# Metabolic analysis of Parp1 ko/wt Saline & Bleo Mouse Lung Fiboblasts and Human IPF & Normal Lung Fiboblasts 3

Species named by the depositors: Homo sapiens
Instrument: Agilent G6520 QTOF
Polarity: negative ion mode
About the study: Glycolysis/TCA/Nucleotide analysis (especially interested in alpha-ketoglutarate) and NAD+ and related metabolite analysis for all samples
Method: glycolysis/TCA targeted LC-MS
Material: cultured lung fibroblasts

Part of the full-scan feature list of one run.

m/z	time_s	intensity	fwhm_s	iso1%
785.977	6	1.1e4	5	-
143.106	24	1.7e3	98	-
261.058	37	3.1e3	10	-
261.058	44	4.2e3	6	-
785.976	46	2.1e3	7	-
935.964	46	1.7e3	6	-
241.217	67	1.8e3	37	-
261.057	89	3.8e3	65	-
242.176	105	3.0e3	8	18
248.042	112	1.9e3	12	-
274.051	113	1.7e3	9	-
1062.017	117	2.1e3	26	-
766.515	118	3.3e3	31	46
671.266	118	1.8e3	9	33
796.547	118	1.8e3	35	44
795.547	119	2.0e3	36	-
737.534	119	1.9e3	32	-
240.062	120	2.0e3	7	-
695.310	121	7.5e3	18	43
367.211	121	1.7e3	19	33
283.201	122	3.0e3	26	-
314.078	122	2.2e3	37	-
315.076	122	1.9e3	34	-
596.524	123	7.6e3	27	47
586.495	124	1.4e4	28	40
572.479	124	1.2e4	34	40
59.014	124	9.6e3	38	4
610.540	124	8.5e3	24	43
570.466	124	1.9e3	36	36
794.545	125	4.6e3	33	-
764.541	125	2.0e3	26	-
793.562	126	2.8e3	25	-
703.549	126	2.7e3	17	-
866.588	126	2.5e3	30	68
763.582	126	2.2e3	19	-
91.022	126	1.9e3	38	-
818.587	127	1.3e4	25	49
239.157	127	7.4e3	32	18
844.598	127	4.2e3	26	-
842.577	127	3.6e3	29	54
343.171	127	2.0e3	12	31
841.574	127	1.9e3	26	-
704.590	127	1.8e3	10	-
814.551	127	1.7e3	30	-
149.010	128	2.1e3	36	-
704.599	128	1.7e3	21	-
165.040	129	9.0e3	39	-
790.557	129	7.6e3	25	50
157.122	129	5.5e3	43	-
959.995	129	2.8e3	5	-
706.632	129	2.5e3	30	57
242.175	130	6.9e3	33	18
816.569	130	6.6e3	28	-
840.569	131	3.6e3	27	-
299.179	131	3.2e3	31	-
868.601	131	2.7e3	27	57
788.542	131	1.8e3	31	-
761.579	132	6.9e3	21	54
845.607	132	2.3e3	24	-
680.575	132	2.3e3	26	53
589.497	132	2.1e3	31	26
312.289	132	1.7e3	26	-
223.027	133	7.5e3	39	-
820.582	133	3.9e3	29	-
817.573	133	3.8e3	28	-
185.111	133	3.5e3	31	-
550.518	133	2.9e3	26	44
536.503	133	2.9e3	28	-
846.613	133	2.4e3	25	-
682.587	134	4.1e3	40	53
804.576	134	2.0e3	28	-
205.159	135	2.2e3	28	-
421.142	135	2.1e3	43	-
343.169	136	1.9e3	21	-
445.186	142	1.2e4	34	29
473.217	142	4.4e3	35	32
313.077	147	6.7e3	39	-
297.047	148	2.1e3	37	-
239.059	149	1.0e4	39	25
224.028	150	1.9e3	38	-
199.076	152	2.5e4	11	17
289.105	152	1.9e3	7	-
123.044	153	1.0e5	19	8
121.029	153	4.7e4	17	9
581.956	153	3.1e3	43	-
93.034	154	3.9e3	17	-
151.049	154	3.0e3	13	-
409.310	155	2.3e4	8	29
235.180	155	2.7e3	13	-
1005.969	155	2.0e3	45	27
693.971	155	1.7e3	20	-
955.971	156	3.8e5	36	19
939.999	156	1.4e4	21	-
727.992	156	1.4e4	43	-
855.976	156	1.1e4	36	18
896.016	156	6.6e3	26	19
827.985	156	4.6e3	33	-
967.998	156	3.2e3	51	29
715.973	156	2.6e3	18	-
755.982	156	2.5e3	34	-
737.531	157	3.2e3	24	-
796.548	157	1.9e3	14	-
229.086	159	8.3e4	11	15
335.128	159	5.1e3	9	21
105.034	159	2.3e3	22	-
996.010	160	1.9e5	55	21
982.995	160	1.4e4	91	21
761.580	160	8.0e3	8	55
818.589	160	7.7e3	9	44
816.573	160	4.1e3	6	47
227.071	160	3.8e3	9	14
941.004	160	3.4e3	16	-
844.611	160	3.3e3	7	-
1033.986	160	3.1e3	113	-
554.341	160	2.5e3	8	39
734.534	160	2.0e3	9	47
580.360	160	2.0e3	8	43
846.628	160	1.9e3	7	78
153.055	161	4.4e4	19	9
233.154	161	5.5e3	10	20
151.043	161	4.3e3	18	-
239.063	161	2.0e3	7	26
530.299	161	1.9e3	10	-
211.076	162	3.1e3	10	-
257.080	162	2.5e3	14	-
259.097	163	1.2e5	11	17
135.044	163	5.8e3	14	-
366.140	163	1.8e3	15	-
365.138	164	8.0e3	14	23
295.072	164	6.6e3	14	26
241.087	164	4.1e3	8	20
150.002	164	1.8e3	9	-
293.054	164	1.8e3	19	-
401.114	165	2.3e3	15	30
239.065	165	1.8e3	18	-
171.136	165	1.7e3	10	-
728.994	167	2.3e3	51	-
263.095	169	1.9e3	36	-
792.556	170	5.2e3	21	44
772.528	170	4.7e3	12	-
271.097	170	2.9e3	17	-
327.085	170	2.8e3	17	25
289.107	171	5.3e4	17	18
325.083	171	8.1e3	17	-
774.541	171	6.4e3	13	52
788.523	171	4.5e3	13	55
395.148	172	7.6e3	17	27
790.544	172	7.2e3	20	51
762.513	172	5.6e3	12	47
766.537	173	2.9e4	13	47
748.527	173	2.4e4	12	47
722.511	173	2.3e4	11	43
750.541	173	1.9e4	13	46
764.522	173	1.4e4	12	45
746.512	173	9.4e3	12	49
742.537	173	8.3e3	13	47
738.511	173	6.0e3	11	-
776.553	173	4.8e3	14	48
740.521	173	4.5e3	12	40
736.521	173	4.3e3	13	-
794.563	173	3.2e3	14	-
431.126	173	2.9e3	17	27
720.496	173	2.8e3	12	47
778.563	173	2.3e3	16	47
773.530	173	2.3e3	12	-
716.521	174	7.0e3	11	45
744.552	174	4.8e3	14	41
714.507	174	3.9e3	12	46
700.526	174	3.6e3	15	46
726.541	174	2.0e3	15	63
688.493	174	1.7e3	13	40
245.077	176	3.3e3	63	16
183.066	176	2.0e3	17	-
785.977	181	3.9e3	5	-
241.216	184	1.8e3	58	-
319.118	186	1.0e4	19	27
425.159	186	6.4e3	15	30
281.049	186	4.2e3	47	-
388.153	186	3.4e3	17	27
355.094	186	3.3e3	18	-
461.135	187	1.9e3	17	26
302.065	190	4.7e3	50	-
304.062	190	1.8e3	40	-
243.061	193	8.7e3	48	-
326.108	193	4.9e3	43	-
281.040	193	3.5e3	15	-
865.501	197	1.3e4	15	61
867.514	197	8.0e3	15	43
843.516	197	5.8e3	15	50
869.530	197	3.5e3	14	46
841.501	198	8.3e3	15	55
845.531	198	2.7e3	16	47
266.089	198	2.6e3	39	-
819.517	199	1.0e4	16	54
817.501	199	6.9e3	15	54
839.485	199	3.2e3	13	45
464.311	199	2.7e3	15	-
455.170	200	1.9e3	28	-
279.038	201	8.9e3	50	15
793.507	201	3.6e3	15	-
796.525	201	2.1e3	17	-
489.277	202	3.2e3	14	38
794.522	202	2.2e3	12	-
791.496	203	1.7e3	10	-
480.307	204	6.9e3	15	28
795.520	204	3.9e3	17	-
462.297	204	2.8e3	17	38
797.531	204	2.0e3	22	46
436.282	205	3.1e3	16	35
473.281	206	4.3e3	13	36
478.292	207	5.6e3	17	36
524.276	207	2.0e3	17	-
501.281	207	1.8e3	13	48
769.506	208	1.8e3	27	-
421.225	210	9.0e4	15	23
500.276	210	6.0e3	18	-
335.222	210	2.7e3	14	31
335.225	211	3.2e3	16	26
452.276	211	2.5e3	16	25
465.303	212	4.7e3	15	40
771.517	213	6.0e3	29	51
307.194	213	3.9e3	18	-
321.209	215	3.5e3	17	-
337.207	215	2.0e3	15	21
143.107	216	1.8e3	216	-
429.079	218	3.0e3	10	28
323.191	218	1.8e3	6	-
773.532	219	5.8e4	29	45
746.506	219	3.8e3	34	-
293.178	220	1.3e4	15	17
733.500	220	2.5e3	26	52
353.201	220	2.4e3	17	21
747.517	221	6.6e4	30	47
761.534	221	2.6e3	33	52
745.502	222	7.5e3	28	-
309.174	222	3.0e3	20	-
775.545	223	1.8e4	38	40
250.144	224	3.5e3	13	-
279.162	225	7.2e3	19	20
719.486	225	5.9e3	27	-
339.199	226	8.3e3	17	21
720.489	228	2.6e3	28	-
265.147	229	2.7e4	19	-
267.146	230	2.0e3	17	-
241.216	230	1.8e3	71	-
367.356	231	3.1e3	24	30
266.150	232	4.3e3	18	-
465.293	232	2.3e3	23	-
381.372	232	2.2e3	20	37
325.183	234	1.6e4	19	22
134.046	235	1.2e4	46	-
365.340	237	2.6e3	23	-
311.166	238	1.8e4	22	21
339.325	239	2.3e3	26	-
161.046	239	1.8e3	8	-
248.972	241	9.7e3	74	3
247.040	241	2.0e3	75	17
237.116	243	1.8e3	20	-
239.072	243	1.7e3	24	-
113.023	244	4.0e3	124	9
367.104	245	2.0e3	24	-
311.294	246	4.3e3	29	-
181.070	246	3.4e3	117	10
359.293	246	2.9e3	22	26
297.152	247	6.0e3	20	19
355.266	247	2.0e3	7	-
215.032	248	5.5e4	119	8
355.264	251	1.9e3	15	-
357.277	252	3.5e3	23	-
143.034	252	1.8e3	44	-
309.278	253	3.1e3	26	-
161.044	253	2.1e3	65	-
89.024	255	6.6e3	111	-
312.165	255	1.7e3	8	-
365.219	256	2.7e3	13	-
331.263	257	1.5e4	25	24
379.249	257	2.6e3	30	32
333.277	257	2.3e3	24	-
319.244	257	1.8e3	24	26
327.232	258	4.3e4	26	26
363.209	258	3.4e3	26	28
329.247	260	3.0e4	27	24
171.137	261	2.3e3	155	-
463.325	262	2.9e3	25	-
310.149	263	2.4e4	52	-
305.246	263	1.7e4	29	-
483.295	263	2.7e3	26	35
283.264	264	2.3e5	28	20
303.232	264	1.1e5	28	22
307.262	264	3.3e3	27	30
365.219	264	2.6e3	13	-
71.014	264	1.7e3	56	-
339.206	265	4.6e3	32	29
297.276	265	2.6e3	25	-
885.549	266	9.8e4	46	49
306.251	266	4.0e3	29	-
911.563	266	2.6e3	37	-
909.549	266	1.8e3	33	-
131.090	267	1.7e4	70	11
179.055	269	1.4e4	63	-
270.251	270	2.1e3	33	-
281.248	271	8.0e4	30	21
301.216	272	3.6e4	29	23
884.536	272	8.5e3	40	-
341.211	272	2.3e3	25	-
269.248	274	1.1e4	32	-
883.533	275	1.7e4	40	-
121.030	276	4.2e3	28	16
887.556	278	1.7e4	47	-
130.087	280	2.3e5	70	-
279.232	280	2.8e4	32	21
285.100	280	2.5e3	187	-
271.228	280	2.1e3	32	-
871.534	281	2.5e3	41	-
888.561	282	4.7e3	49	-
257.237	282	3.7e3	34	-
277.216	283	4.2e3	31	21
857.516	284	4.4e3	42	-
267.232	285	6.2e3	31	24
859.530	286	2.5e3	44	47
296.134	286	1.7e3	24	-
255.233	287	1.9e5	32	18
254.220	287	4.6e3	32	-
351.220	287	2.5e3	33	-
858.521	288	2.7e3	39	-
861.548	290	2.5e3	46	52
261.058	291	2.4e3	47	-
251.200	291	2.3e3	34	-
249.185	292	6.8e3	32	-
297.244	292	2.6e3	31	-
253.217	294	2.5e4	32	-
311.167	295	2.0e3	50	-
150.053	295	1.7e3	27	-
241.217	296	1.2e4	39	21
168.066	296	6.4e3	55	-
557.285	298	1.8e3	35	-
187.006	300	2.6e3	22	-
157.036	302	1.7e3	57	-
555.271	303	6.1e3	38	-
509.287	306	4.9e3	39	-
172.984	307	2.3e3	11	-
556.275	308	2.1e3	36	-
227.201	309	1.9e4	37	19
243.061	309	7.2e3	82	-
269.238	314	1.8e3	8	-
531.271	315	1.8e3	38	-
299.256	316	3.1e3	44	-
353.047	318	4.3e3	34	-
172.957	319	1.7e3	8	-
261.055	320	2.0e3	5	-
116.071	322	3.7e4	83	-
482.173	322	4.7e3	43	-
213.185	322	3.8e3	47	-
248.972	323	1.1e4	307	4
88.040	324	4.2e3	56	-
299.201	325	2.7e3	38	-
199.169	326	4.4e3	54	17
117.074	330	2.8e3	80	-
114.055	332	1.7e4	77	-
151.041	332	2.4e3	22	-
115.070	340	1.9e3	13	-
172.957	344	1.7e3	53	-
217.020	348	5.0e3	22	-
253.216	350	2.1e3	56	-
293.175	351	3.1e3	67	29
115.071	351	1.8e3	43	-
239.075	351	1.7e3	24	-
282.083	354	2.6e3	85	-
281.247	357	2.8e3	49	-
217.025	362	3.9e3	8	-
165.074	370	9.6e3	72	-
147.044	370	5.3e3	72	-
217.022	370	3.6e3	10	-
377.082	370	1.7e3	10	-
204.085	371	4.2e3	51	22
203.082	374	3.0e4	57	-
164.071	377	8.2e4	77	-
377.085	386	1.8e3	73	-
148.043	387	1.6e4	95	-
785.975	390	2.5e3	7	-
217.010	394	2.9e3	15	-
261.055	407	3.1e3	13	-
171.138	409	3.5e3	107	-
247.040	418	8.9e3	154	-
285.099	418	2.7e3	72	16
249.034	421	4.0e3	131	-
217.007	421	3.7e3	26	-
134.894	425	3.4e3	193	-
285.098	433	2.6e3	5	-
135.030	441	1.5e4	65	-
217.008	443	2.5e3	14	-
119.035	444	2.8e5	22	7
805.985	444	1.7e5	7	16
705.990	444	2.5e4	7	16
966.996	444	1.5e4	30	-
939.999	444	1.1e4	21	19
896.017	444	7.7e3	8	19
827.985	444	4.7e3	22	17
935.965	444	3.1e3	8	-
605.997	444	3.0e3	18	20
